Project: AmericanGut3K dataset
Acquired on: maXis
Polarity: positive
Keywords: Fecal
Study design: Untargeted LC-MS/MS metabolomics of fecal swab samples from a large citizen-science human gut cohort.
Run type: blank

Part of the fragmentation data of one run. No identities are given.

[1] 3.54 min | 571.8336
Peak m/z: 89.0587 133.0837 134.0895 144.0745 155.0977 166.0902 177.1114 188.1049 199.1235 210.1157 221.1387 232.1262 243.1483 265.1626 568.8496 569.3627 569.8579 571.8281
Int.: 91.5 100.0 13.4 9.2 6.9 28.0 60.4 20.9 14.6 17.8 32.4 11.3 14.6 7.3 7.9 7.6 8.3 7.0

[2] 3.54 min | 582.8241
Peak m/z: 89.0584 133.0849 144.0739 166.0878 177.1109 188.1000 210.1154 221.1380 237.0770 254.1431 276.1564 571.3326 571.8323 572.8365 579.8454 580.3454 580.8519 582.8246
Int.: 32.9 46.1 10.0 16.3 19.5 17.3 15.2 15.4 9.0 15.9 8.2 45.7 21.8 8.9 55.7 32.1 21.3 100.0

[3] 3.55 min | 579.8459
Peak m/z: 89.0577 133.0851 166.0892 177.1109 188.1004 210.1169 221.1376 232.1297 254.1409 276.1518 568.8538 569.3579 571.3314 571.8375 572.3347 577.3654 577.8693 579.8446
Int.: 90.1 80.4 15.3 36.2 15.2 13.6 11.9 12.3 25.4 12.9 46.2 15.9 65.1 34.2 13.7 23.9 19.0 100.0

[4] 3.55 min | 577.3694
Peak m/z: 87.0417 89.0583 133.0848 144.0766 146.0912 177.1100 188.1025 210.1186 221.1365 254.1398 309.1923 568.8563 569.3569 569.8572 571.3341 571.8353 575.7894 577.3714
Int.: 11.9 77.1 100.0 13.4 7.8 26.7 7.8 10.7 19.3 9.3 10.7 30.9 12.2 11.9 28.8 23.3 9.9 33.8

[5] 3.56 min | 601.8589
Peak m/z: 87.0424 89.0586 102.0685 133.0850 144.0784 177.1100 188.1000 221.1352 254.1427 298.1753 590.8671 591.3700 593.3463 593.8463 594.3514 599.3770 599.8808 601.8553
Int.: 11.1 56.3 15.9 58.2 11.6 48.2 13.3 20.5 10.8 8.9 19.3 11.9 38.9 20.4 12.3 23.6 17.1 100.0

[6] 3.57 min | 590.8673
Peak m/z: 89.0582 124.0818 133.0856 134.0900 144.0777 155.1002 177.1095 188.1032 199.1234 210.1158 221.1392 232.1306 243.1516 265.1631 276.1577 582.3569 589.3089 590.8679
Int.: 100.0 9.6 99.6 11.0 15.8 12.1 57.8 11.4 10.5 17.5 24.4 12.6 24.3 11.2 22.3 12.1 50.1 19.9

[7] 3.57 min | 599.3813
Peak m/z: 87.0415 89.0586 124.0794 133.0842 144.0753 177.1112 188.1028 210.1170 219.1204 232.1342 254.1398 265.1619 309.1883 590.8691 591.3683 593.3450 593.8476 599.3884
Int.: 15.5 76.7 11.2 100.0 11.8 44.8 9.8 14.3 14.1 16.8 12.1 10.5 9.7 50.6 47.1 50.2 12.8 41.3

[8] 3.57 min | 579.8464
Peak m/z: 80.0540 87.0420 89.0581 133.0842 144.0761 155.0982 177.1111 188.1020 199.1241 221.1379 232.1288 243.1504 254.1461 265.1658 569.3599 571.3335 571.8437 579.8419
Int.: 16.3 13.7 81.1 100.0 13.7 11.0 43.5 8.4 16.3 21.9 10.4 19.4 8.1 11.3 10.7 16.1 9.8 28.4

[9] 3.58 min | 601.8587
Peak m/z: 89.0575 133.0843 144.0760 166.0892 177.1109 210.1159 232.1290 254.1412 582.3580 590.8693 591.3731 591.8632 593.3501 593.8506 594.3453 599.3802 599.8816 601.8611
Int.: 42.2 68.4 14.5 10.1 16.9 13.8 10.6 10.2 9.8 32.1 17.7 9.2 35.3 30.6 9.7 30.2 22.5 100.0

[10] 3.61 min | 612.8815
Peak m/z: 87.0413 89.0582 107.0684 133.0851 144.0774 166.0895 177.1120 178.1174 188.1048 199.1232 210.1199 221.1389 232.1273 243.1514 276.1571 609.3456 611.3256 612.8868
Int.: 12.2 100.0 9.8 78.0 14.1 11.9 70.5 9.9 10.7 14.0 10.0 26.3 12.4 11.3 12.2 10.6 48.0 15.7

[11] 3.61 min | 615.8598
Peak m/z: 80.0521 89.0583 102.0659 133.0840 134.0889 144.0766 155.0951 166.0910 177.1108 188.1006 199.1259 221.1359 232.1278 254.1425 265.1636 309.1811 604.3691 612.8925
Int.: 9.5 100.0 6.9 96.3 8.6 6.4 9.8 15.5 61.6 9.5 18.7 17.1 10.0 12.6 9.1 6.4 9.9 14.4

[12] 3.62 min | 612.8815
Peak m/z: 87.0428 89.0586 102.0671 103.0372 117.0889 124.0810 131.0699 133.0853 155.0980 177.1115 188.1024 210.1150 221.1368 243.1472 265.1646 327.2009 353.2200 611.3208
Int.: 25.0 72.0 9.4 16.0 15.5 15.4 9.9 100.0 9.4 84.6 10.9 10.5 34.1 10.0 17.0 11.2 13.0 25.5

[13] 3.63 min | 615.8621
Peak m/z: 80.0540 87.0452 89.0577 90.0621 133.0847 134.0878 144.0739 155.1003 177.1130 178.1132 188.0998 221.1372 232.1325 243.1483 265.1594 612.8828 613.3812 615.8630
Int.: 10.1 16.4 100.0 15.1 81.2 14.3 23.3 11.1 34.8 11.1 22.5 24.1 9.9 11.2 10.8 17.6 17.7 10.0

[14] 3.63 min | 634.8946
Peak m/z: 87.0425 89.0580 117.0890 131.0656 133.0846 134.0858 177.1111 188.1007 199.1249 210.1148 221.1339 243.1495 254.1404 276.1578 287.1854 631.3548 633.3403 634.8892
Int.: 14.8 92.3 8.6 11.1 100.0 10.2 65.7 17.4 10.3 13.9 28.8 12.5 11.6 8.3 9.3 11.8 59.5 30.6

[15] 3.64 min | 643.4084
Peak m/z: 89.0576 133.0849 144.0774 155.0982 177.1108 188.1017 210.1145 221.1409 232.1317 254.1462 276.1556 634.8939 635.3939 635.8962 637.3736 637.8879 638.3710 643.4083
Int.: 94.7 100.0 23.7 18.1 83.3 27.3 25.4 22.6 17.3 19.4 17.1 91.0 44.6 19.8 85.5 23.5 18.5 98.3

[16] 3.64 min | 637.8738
Peak m/z: 87.0422 89.0582 133.0852 134.0872 144.0775 166.0876 177.1114 188.1057 210.1126 221.1389 232.1267 243.1503 265.1641 295.6899 626.3953 634.3381 634.8912 635.4129
Int.: 17.7 95.6 100.0 11.7 12.4 22.3 53.8 10.6 14.3 26.9 16.6 11.2 11.5 11.0 14.6 14.5 20.5 11.8

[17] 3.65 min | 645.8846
Peak m/z: 87.0435 89.0584 133.0844 144.0767 166.0865 177.1101 221.1376 254.1416 265.1633 634.8904 635.3880 635.8922 637.3726 637.8745 638.3790 643.4058 643.9052 645.8868
Int.: 13.4 79.7 86.7 19.6 13.4 39.5 36.6 10.8 19.6 27.1 31.3 14.1 28.4 24.7 11.1 44.4 47.8 100.0

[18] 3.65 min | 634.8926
Peak m/z: 87.0417 89.0579 102.0663 103.0371 133.0838 155.0984 177.1101 199.1242 221.1366 243.1522 265.1630 276.1605 295.6804 317.7113 626.8879 632.3898 633.3381 634.8992
Int.: 35.4 100.0 18.7 27.8 88.3 18.9 67.9 30.4 40.3 13.7 18.9 17.8 14.1 16.0 18.4 12.2 49.9 41.2

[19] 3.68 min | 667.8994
Peak m/z: 87.0405 89.0582 102.0674 133.0853 144.0748 175.0928 177.1101 221.1374 648.3895 651.3187 656.9034 657.4163 659.3852 659.8895 665.3472 665.4258 665.9316 667.8971
Int.: 15.1 100.0 11.0 98.4 9.6 8.2 35.4 17.1 7.7 7.1 20.8 18.1 27.3 18.6 8.0 38.9 17.8 67.9

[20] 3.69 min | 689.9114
Peak m/z: 87.0425 89.0583 133.0852 144.0755 177.1096 178.1111 221.1363 232.1308 265.1642 276.1628 678.9165 679.4194 681.3912 681.9072 682.4033 687.4362 687.9351 689.9129
Int.: 9.8 32.5 44.0 8.9 33.8 6.2 12.1 9.6 5.7 6.2 26.6 27.7 22.0 13.8 10.3 53.9 54.3 100.0

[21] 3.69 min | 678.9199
Peak m/z: 80.0520 87.0422 89.0585 117.0908 124.0793 133.0844 166.0874 177.1105 221.1347 240.1792 254.1425 295.6966 340.2193 353.2171 675.3903 676.3904 677.3683 678.9218
Int.: 8.5 25.5 53.4 8.3 19.9 100.0 12.2 32.2 19.3 9.0 11.2 9.0 8.3 11.5 14.3 9.1 24.5 25.3

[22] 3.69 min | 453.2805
Peak m/z: 80.0545 87.0434 89.0583 90.0613 102.0640 117.0883 124.0816 133.0835 144.0737 146.0945 155.0977 166.0910 177.1126 188.1039 199.1214 215.1259 221.1374 405.2107
Int.: 25.2 23.0 100.0 8.7 10.6 8.6 14.0 92.3 20.7 17.8 21.3 28.0 65.4 12.7 13.7 25.9 23.0 12.8

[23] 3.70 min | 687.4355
Peak m/z: 87.0423 89.0584 90.0623 133.0840 144.0771 175.0962 177.1111 187.1485 188.1030 189.1086 221.1394 254.1374 678.9228 679.4304 679.9417 681.4155 684.3578 687.4385
Int.: 27.8 61.0 14.3 100.0 26.1 19.0 35.2 12.4 20.4 11.6 17.6 14.0 40.6 18.5 12.6 14.3 17.8 79.3

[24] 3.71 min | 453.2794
Peak m/z: 80.0519 87.0411 89.0581 102.0678 124.0786 133.0841 134.0868 155.1012 166.0861 168.1052 177.1115 199.1227 215.1273 221.1364 232.1257 259.1476 283.1687 435.2575
Int.: 20.3 9.9 52.2 22.3 19.3 100.0 8.3 10.8 21.2 15.2 41.9 11.5 89.8 30.4 9.5 13.4 19.0 29.8

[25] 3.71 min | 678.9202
Peak m/z: 87.0421 89.0579 103.0381 133.0835 134.0903 177.1066 188.1018 201.1108 210.1124 221.1266 243.1444 245.1324 276.1543 675.9019 676.4065 677.3690 677.4155 678.9219
Int.: 22.4 48.0 19.5 100.0 32.5 49.4 19.5 83.1 27.9 15.5 16.4 21.6 18.1 15.5 50.3 38.2 32.2 19.5

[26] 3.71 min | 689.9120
Peak m/z: 87.0428 89.0587 131.0727 133.0856 166.0896 175.0917 177.1110 221.1341 232.1266 243.1510 309.1888 678.9195 679.4271 681.4035 683.4025 687.4317 687.9356 689.9086
Int.: 16.6 63.5 13.8 89.9 9.5 10.6 42.3 28.7 11.0 18.2 11.5 20.7 11.5 33.2 12.5 50.8 41.2 100.0

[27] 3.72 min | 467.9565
Peak m/z: 87.0417 89.0574 102.0672 122.0632 124.0794 133.0845 134.0913 155.1001 177.1110 188.1016 199.1267 215.1252 221.1369 259.1536 283.1736 435.2606 436.2670 453.2736
Int.: 13.3 72.0 23.8 7.7 14.8 53.1 6.8 21.3 50.7 9.7 15.2 100.0 15.1 18.8 6.7 32.1 7.8 17.7

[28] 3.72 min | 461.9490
Peak m/z: 80.0531 87.0414 89.0581 90.0626 102.0669 124.0789 133.0843 146.0912 155.0975 159.1014 168.1076 175.0942 177.1116 199.1264 210.1202 221.1350 222.1404 243.1464
Int.: 18.0 15.8 100.0 6.8 32.4 31.5 89.8 13.9 56.9 6.6 12.9 8.6 35.6 11.1 6.5 17.3 8.6 5.9

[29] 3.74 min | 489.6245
Peak m/z: 87.0439 89.0581 102.0676 117.0885 124.0797 133.0835 144.0764 146.0942 166.0906 177.1114 188.0997 199.1228 219.1196 221.1401 232.1281 243.1567 265.1644 309.1952
Int.: 20.9 100.0 9.6 15.4 11.2 64.2 50.9 20.7 29.2 44.5 23.3 9.0 9.5 24.6 10.8 13.5 18.1 13.5

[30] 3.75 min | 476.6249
Peak m/z: 80.0531 87.0429 89.0582 102.0647 124.0799 131.0670 133.0847 144.0753 146.0952 155.0993 164.1018 166.0902 168.1048 175.0973 177.1108 188.1017 199.1239 221.1349
Int.: 19.5 8.2 76.1 37.0 30.9 6.2 100.0 6.6 21.7 25.9 5.7 6.3 5.9 7.4 39.1 9.5 18.4 21.1

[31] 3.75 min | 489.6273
Peak m/z: 80.0533 89.0582 102.0660 124.0802 131.0679 133.0847 144.0781 146.0927 155.0974 166.0877 177.1129 178.1118 188.1007 199.1265 210.1143 221.1367 232.1284 254.1401
Int.: 21.2 66.1 14.1 19.4 9.5 100.0 12.3 8.9 23.6 19.1 55.4 8.6 10.3 24.7 11.6 45.9 21.2 8.7

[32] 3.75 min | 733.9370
Peak m/z: 89.0588 102.0635 131.0668 133.0836 144.0764 161.1092 177.1114 221.1364 233.1276 287.1779 309.1936 547.3341 722.9583 723.4425 725.4227 731.4594 731.9561 733.9335
Int.: 87.0 13.5 12.1 100.0 12.8 10.0 43.4 11.9 8.9 14.8 21.9 8.9 9.8 14.4 11.2 52.1 27.4 52.7

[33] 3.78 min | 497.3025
Peak m/z: 87.0415 89.0587 102.0667 124.0809 133.0839 144.0746 146.0926 155.0986 166.0882 177.1122 188.1026 199.1241 215.1279 221.1370 254.1407 259.1521 303.1807 479.2872
Int.: 15.0 66.9 22.8 24.7 67.2 18.2 14.9 15.6 16.6 56.6 11.5 14.3 100.0 26.7 12.3 10.7 10.4 43.4

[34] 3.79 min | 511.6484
Peak m/z: 89.0580 103.0369 131.0676 133.0841 144.0777 146.0901 166.0886 177.1117 197.1156 199.1261 210.1157 215.1268 216.1335 221.1410 243.1461 259.1552 479.2892 497.2948
Int.: 65.5 9.2 10.8 87.5 21.4 7.8 20.1 30.7 8.8 12.7 13.3 100.0 8.8 24.4 11.7 12.9 21.1 16.7

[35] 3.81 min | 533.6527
Peak m/z: 87.0424 89.0579 102.0681 124.0793 131.0654 133.0849 134.0837 144.0752 146.0929 155.1031 166.0902 175.0807 177.1097 188.1035 199.1217 219.1212 221.1415 287.1676
Int.: 18.8 58.8 19.9 12.5 9.4 100.0 10.3 20.2 12.2 13.0 29.2 10.4 44.6 15.6 13.8 11.1 14.7 10.8

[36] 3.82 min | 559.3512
Peak m/z: 89.0587 125.0958 133.0847 171.0997 177.1109 197.1171 215.1260 216.1312 259.1552 303.1814 347.2022 523.3130 524.3149 541.3223 542.3192 557.3140 557.6437 559.3512
Int.: 8.2 3.6 5.7 3.1 3.2 5.7 100.0 10.1 9.3 9.9 5.6 16.0 5.0 19.8 5.0 8.9 5.8 13.7

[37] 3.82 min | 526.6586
Peak m/z: 87.0457 89.0583 102.0660 109.0579 124.0803 133.0846 134.0874 146.0907 155.0958 177.1111 188.1024 210.1139 215.1278 216.1358 221.1364 243.1471 265.1624 511.2738
Int.: 13.3 98.5 25.4 10.4 20.4 100.0 16.5 13.2 11.0 70.5 25.1 17.8 26.5 8.9 27.3 11.3 17.3 10.7

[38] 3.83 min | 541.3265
Peak m/z: 89.0582 102.0672 125.0949 133.0841 144.0738 146.0938 155.0998 166.0895 177.1119 210.1144 215.1263 216.1310 221.1386 243.1576 259.1549 265.1628 303.1818 523.3116
Int.: 60.8 8.2 6.4 44.7 7.5 5.9 6.4 13.3 38.2 10.8 100.0 16.5 11.0 9.5 13.6 6.1 8.7 34.5

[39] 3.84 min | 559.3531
Peak m/z: 89.0587 125.0941 133.0845 177.1108 188.1022 197.1162 199.1287 215.1269 216.1296 259.1534 303.1792 347.2038 523.3117 524.3184 541.3221 557.3120 557.6417 559.3510
Int.: 20.5 3.8 17.2 10.5 4.4 4.0 4.8 100.0 12.8 13.5 10.5 3.7 22.9 5.2 19.4 14.1 7.4 21.6

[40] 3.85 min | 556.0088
Peak m/z: 87.0417 89.0589 133.0850 155.0992 166.0912 168.1045 177.1112 215.1261 216.1329 221.1372 232.1327 243.1502 259.1510 279.8181 303.1765 523.3117 524.3241 541.3284
Int.: 9.8 73.7 97.4 9.8 13.0 10.6 55.1 100.0 10.2 13.0 12.4 18.8 18.8 9.3 9.7 12.2 10.5 18.8

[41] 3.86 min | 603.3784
Peak m/z: 89.0579 125.0961 133.0843 177.1108 197.1168 215.1269 216.1292 241.1408 259.1537 260.1573 303.1787 347.2028 435.2612 567.3340 568.3370 585.3516 586.3481 603.3811
Int.: 6.3 2.1 6.3 2.5 2.6 100.0 11.8 3.3 10.8 2.2 13.5 6.0 2.9 10.0 3.4 15.3 3.0 23.0

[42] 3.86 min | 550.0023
Peak m/z: 80.0530 89.0582 90.0613 102.0664 124.0780 133.0849 146.0929 155.0981 166.0898 177.1128 188.1048 199.1240 210.1166 221.1371 243.1510 265.1447 265.1622 547.2666
Int.: 12.0 99.9 11.1 17.3 29.5 100.0 30.0 25.4 11.2 97.8 8.6 36.8 8.7 29.5 9.5 6.5 8.7 10.3

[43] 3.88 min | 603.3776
Peak m/z: 89.0584 133.0852 177.1092 179.1057 197.1146 215.1257 216.1277 241.1428 259.1526 303.1808 347.2070 391.2293 567.3350 568.3403 585.3518 586.3469 601.3362 603.3793
Int.: 10.1 6.8 4.6 3.0 5.2 100.0 6.1 3.7 18.0 10.6 9.7 3.9 14.2 3.2 17.5 2.9 2.8 15.5

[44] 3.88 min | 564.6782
Peak m/z: 80.0527 87.0416 89.0576 102.0668 124.0814 133.0844 144.0716 155.0976 166.0908 177.1102 199.1206 210.1180 221.1368 232.1251 243.1501 265.1594 353.2115 562.6355
Int.: 13.2 17.1 57.4 14.6 22.1 100.0 9.3 15.7 7.1 54.7 8.7 8.0 24.7 6.6 12.3 10.6 8.4 8.7

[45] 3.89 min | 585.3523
Peak m/z: 89.0579 131.0720 133.0837 144.0751 155.0985 166.0913 177.1092 188.1011 199.1223 215.1256 216.1286 221.1365 243.1540 259.1530 303.1812 567.3393 568.3380 585.3505
Int.: 69.6 10.8 51.6 8.1 11.2 12.1 36.3 8.9 7.9 100.0 11.5 18.1 7.4 17.1 7.1 34.3 6.9 9.4

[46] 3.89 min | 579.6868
Peak m/z: 80.0551 87.0413 89.0574 102.0652 124.0794 133.0837 146.0931 155.0966 166.0883 168.1042 177.1099 199.1262 210.1168 221.1375 243.1544 265.1625 576.6498 577.2831
Int.: 19.7 11.6 84.2 14.4 30.1 100.0 14.9 30.0 13.7 8.4 50.4 21.5 17.4 28.5 21.2 21.0 11.5 29.0

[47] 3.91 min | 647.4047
Peak m/z: 89.0584 125.0957 133.0845 177.1093 197.1151 215.1273 216.1315 241.1390 259.1518 303.1797 347.2018 611.3580 612.3598 629.3748 630.3812 647.4054
Int.: 6.8 3.2 11.9 4.1 3.8 100.0 14.1 2.8 12.1 12.6 5.9 8.3 2.6 13.4 4.3 24.7

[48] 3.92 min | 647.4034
Peak m/z: 89.0578 133.0853 177.1088 189.1106 215.1264 216.1283 221.1387 259.1517 285.1676 303.1804 329.1992 347.2072 391.2299 611.3620 612.3641 629.3756 630.3777 647.4044
Int.: 9.5 6.8 2.3 2.1 100.0 12.0 3.5 14.6 3.3 12.4 2.9 7.4 3.2 8.4 3.6 16.7 4.8 27.4

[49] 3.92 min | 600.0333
Peak m/z: 87.0421 89.0581 102.0658 124.0784 133.0858 155.0984 166.0906 177.1113 188.1047 199.1295 206.1145 215.1276 221.1416 265.1664 283.1732 302.1776 324.1757 590.8611
Int.: 13.0 44.4 16.7 16.7 87.5 35.5 47.1 44.0 26.6 22.2 13.3 100.0 37.5 14.0 18.1 14.0 17.4 13.5

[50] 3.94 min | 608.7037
Peak m/z: 87.0413 89.0582 117.0886 124.0794 131.0688 133.0846 146.0930 155.0983 177.1119 189.1245 199.1249 221.1338 232.1294 243.1553 254.1391 265.1599 294.8329 449.2498
Int.: 8.0 65.6 18.4 12.6 15.8 100.0 17.9 28.1 62.4 8.0 28.1 28.9 8.2 24.7 9.7 20.4 7.8 8.5

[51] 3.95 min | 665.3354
Peak m/z: 77.0357 89.0562 133.0827 159.1138 175.0941 199.1288 240.8643 275.0611 287.1263 299.0626 378.9761 426.3681 437.1512 565.3747 662.3661 662.8915 663.3888 665.3337
Int.: 8.9 11.7 7.8 7.2 9.7 11.4 6.4 7.2 6.4 7.8 6.8 8.7 6.6 8.0 9.5 6.6 16.7 100.0

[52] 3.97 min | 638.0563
Peak m/z: 80.0540 87.0432 89.0582 102.0673 124.0788 133.0834 146.0939 155.0952 177.1112 188.1044 221.1367 243.1498 259.1631 265.1720 276.1546 327.0949 635.3618 636.3484
Int.: 20.7 32.4 79.9 48.4 24.5 98.2 21.5 18.3 100.0 20.1 63.1 28.3 15.0 14.7 18.0 14.7 40.1 19.2

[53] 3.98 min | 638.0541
Peak m/z: 80.0540 87.0409 89.0579 117.0906 133.0856 146.0923 161.1140 177.1129 208.1293 221.1373 243.1537 254.1482 271.1449 283.1694 296.6971 339.8533 481.2594 577.2159
Int.: 12.8 15.2 70.9 51.0 67.9 13.2 13.9 100.0 15.2 26.3 30.4 14.2 13.2 18.9 14.5 13.9 18.9 15.2

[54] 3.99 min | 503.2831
Peak m/z: 80.0538 89.0575 102.0660 115.0754 117.0886 124.0804 133.0838 155.0970 166.0905 168.0966 175.0943 177.1114 188.1016 199.1250 221.1372 254.1449 349.1848 503.2856
Int.: 11.3 65.2 18.7 7.1 7.4 15.7 38.7 11.6 7.1 4.8 6.8 23.1 8.1 16.9 10.1 5.4 5.7 100.0

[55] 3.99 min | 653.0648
Peak m/z: 87.0405 89.0571 131.0676 133.0868 155.0984 168.1091 177.1112 183.1193 199.1240 221.1397 243.1482 254.1389 533.2047 608.9948 649.4128 650.0233 650.3701 651.3701
Int.: 50.7 48.0 27.3 100.0 18.7 38.7 73.0 19.0 21.3 43.7 15.3 18.7 16.3 15.3 15.0 17.0 20.0 29.7

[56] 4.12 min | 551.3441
Peak m/z: 80.0550 133.0833 177.1169 183.1382 199.1302 200.1345 227.1383 239.1416 243.1443 287.1800 329.0149 337.1637 409.2127 431.3421 548.2820 548.3106 549.3140 551.3502
Int.: 5.4 11.9 4.5 6.6 100.0 16.1 4.9 5.2 6.7 8.2 5.7 5.8 4.9 4.6 10.7 13.0 7.7 5.8

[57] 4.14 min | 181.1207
Peak m/z: 95.0450 95.0827 107.0808 112.9384 121.1000 135.1144 136.1198 145.0959 163.1125 181.1223
Int.: 5.6 4.6 8.6 5.4 6.6 17.8 4.6 8.8 18.1 100.0

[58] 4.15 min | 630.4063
Peak m/z: 87.0417 89.0580 133.0838 155.0958 175.0944 177.1132 196.1316 199.0970 199.1300 200.1327 210.1208 221.1334 243.1542 265.1637 349.1855 595.3743 613.3934 630.4116
Int.: 8.5 17.5 37.3 8.2 6.2 27.1 6.4 7.3 100.0 12.0 7.0 13.5 6.8 5.9 6.1 19.5 7.6 59.2

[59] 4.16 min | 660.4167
Peak m/z: 87.0430 89.0580 117.0863 133.0849 175.0963 177.1113 199.1408 210.1003 212.1327 229.1431 230.1471 236.1235 273.1664 317.1939 361.2268 578.2054 642.8676 660.4202
Int.: 14.6 35.0 13.4 47.5 18.9 14.9 12.8 14.3 15.7 100.0 18.4 11.7 19.5 25.7 16.3 11.4 11.1 63.6

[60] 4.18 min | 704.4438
Peak m/z: 89.0575 133.0843 175.0114 177.1094 199.1292 229.1442 231.1529 232.1297 255.1572 266.1435 273.1691 281.0922 298.1718 317.1907 512.3133 625.4088 687.4061 704.4479
Int.: 10.9 12.6 7.2 17.3 14.4 100.0 11.1 11.1 9.1 7.6 24.3 9.7 7.4 14.2 7.2 7.4 7.6 58.2

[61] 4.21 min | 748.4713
Peak m/z: 133.0692 164.0436 212.1335 221.1337 229.1427 273.1705 274.1740 302.1615 317.1953 325.2071 341.1852 343.2152 345.0200 361.2217 477.0351 605.4868 713.4404 748.4751
Int.: 12.9 17.3 13.2 12.9 58.1 23.2 19.8 12.5 19.8 16.9 14.7 16.9 14.3 17.7 12.5 15.1 16.2 100.0

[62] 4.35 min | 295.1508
Peak m/z: 81.0680 83.0054 83.0796 153.1243 175.1115 176.1086 195.0090 206.7922 215.1124 223.9841 235.1306 272.1195 277.8958 292.9565 293.1370 295.1477
Int.: 4.0 4.3 4.3 15.7 4.3 3.0 4.6 4.0 2.6 4.1 12.6 3.0 4.0 4.3 6.7 100.0

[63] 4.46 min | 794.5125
Peak m/z: 81.0316 89.0565 133.0847 143.1052 159.1022 177.1101 181.0828 187.1033 219.9325 242.2243 387.1164 420.6887 609.1104 758.0633 777.4904 791.2750 792.4308 794.5092
Int.: 15.2 18.7 29.2 100.0 10.2 12.7 10.8 10.5 13.0 10.5 13.6 11.1 12.4 10.5 11.7 37.1 10.8 95.6

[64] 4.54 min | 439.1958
Peak m/z: 79.0472 91.0502 105.0669 119.0832 157.1010 159.1207 171.1385 177.1256 196.0835 203.1289 227.1599 229.1626 300.0575 302.9045 320.1476 331.2028 379.1769 439.1957
Int.: 8.5 8.5 8.2 18.7 9.2 7.7 10.7 10.5 9.0 8.2 9.7 9.0 9.5 8.7 10.7 10.7 9.0 100.0

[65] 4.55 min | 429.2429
Peak m/z: 110.1014 133.0875 158.1251 172.1413 216.0956 226.9516 231.0905 242.8297 267.0892 302.9901 309.9401 316.8261 335.1648 344.9619 348.8676 377.1624 427.2995 429.2450
Int.: 8.2 8.4 6.2 6.9 7.4 7.2 5.9 6.4 12.9 7.2 6.4 5.9 7.9 6.7 6.4 5.9 7.4 100.0

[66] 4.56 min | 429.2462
Peak m/z: 82.9416 89.0571 100.9899 173.1311 189.1189 210.8954 213.9846 218.0976 222.1253 223.0913 252.0780 257.1130 261.1296 271.1092 301.8171 355.1784 387.1125 429.2459
Int.: 10.2 9.9 7.6 8.6 10.2 7.6 7.9 7.9 11.6 9.9 9.6 8.3 13.9 10.6 12.5 11.2 8.3 100.0

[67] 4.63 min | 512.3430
Peak m/z: 89.0590 122.1097 133.1039 139.1094 155.1029 169.1203 177.1093 195.0984 213.1502 263.0288 279.9084 326.9405 328.9631 413.2205 453.2475 495.3300 496.3194 512.3438
Int.: 28.2 13.4 12.4 10.1 10.1 100.0 21.8 11.4 10.4 10.1 12.1 14.1 11.7 17.8 10.7 13.1 15.4 45.3

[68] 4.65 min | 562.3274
Peak m/z: 80.0547 133.0847 146.0932 172.1446 188.1070 217.1572 220.2124 282.0190 285.1371 288.0562 307.7196 337.1730 385.1969 386.1290 487.2598 502.2654 542.3998 562.3287
Int.: 16.8 23.0 13.6 13.9 14.9 11.3 10.7 11.6 10.7 12.6 12.6 11.6 11.6 12.3 14.2 12.6 13.3 100.0

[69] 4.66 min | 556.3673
Peak m/z: 80.0534 81.0673 117.0904 133.0834 135.1247 141.0959 151.0924 169.1212 170.1199 175.1195 183.1368 251.0309 307.9319 327.2135 433.2467 439.2662 539.3411 541.3834
Int.: 5.4 5.4 7.8 14.2 6.9 5.1 5.7 100.0 9.3 5.4 4.8 4.9 7.9 5.2 4.6 6.1 13.2 10.5

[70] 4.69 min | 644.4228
Peak m/z: 89.0549 95.0811 98.9867 133.0885 139.1134 169.1214 177.1098 221.1398 261.1193 383.1650 407.1937 459.2520 483.5570 569.3654 627.3926 641.3116 641.8744 644.4226
Int.: 25.9 10.7 8.6 13.8 9.9 100.0 15.4 14.6 8.6 8.9 9.1 8.6 9.7 9.4 25.9 11.2 17.0 62.4

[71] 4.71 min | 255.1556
Peak m/z: 139.1111 149.1385 174.2011 179.1068 205.0124 210.1535 213.8623 216.1692 227.0594 236.2353 238.1748 255.1537
Int.: 6.9 7.8 10.2 6.6 6.9 7.8 8.1 8.1 8.4 5.4 10.5 100.0

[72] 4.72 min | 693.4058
Peak m/z: 124.0763 131.0696 170.1261 177.1110 245.0121 325.1078 347.1402 481.2130 500.2142 506.4851 530.2602 551.3158 635.0320 670.9948 690.4512 691.0311 691.3998 693.4063
Int.: 7.5 6.8 9.0 6.5 5.1 6.2 5.7 5.0 5.3 5.7 5.7 5.4 5.3 5.1 9.3 6.0 5.4 100.0

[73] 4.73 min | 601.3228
Peak m/z: 89.0577 93.0591 102.0682 169.1198 171.1233 203.1456 213.1605 279.1655 300.9659 384.2063 479.2354 560.3610 579.0851 588.8623 597.8730 598.2570 599.2711 601.3167
Int.: 8.4 8.6 14.5 12.4 9.8 10.5 11.4 10.0 7.9 10.7 11.4 10.7 7.9 9.3 7.9 10.3 54.1 100.0

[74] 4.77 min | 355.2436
Peak m/z: 149.0411 149.1315 178.0821 179.1032 185.1846 187.0423 192.9103 217.0327 261.0668 277.1788 283.9900 287.0140 334.1149 335.0918 337.1546 339.1965 353.0920 355.2454
Int.: 4.9 4.5 7.6 5.2 5.2 5.4 5.4 5.2 12.3 5.6 4.9 6.7 11.4 9.2 6.5 7.4 5.4 100.0
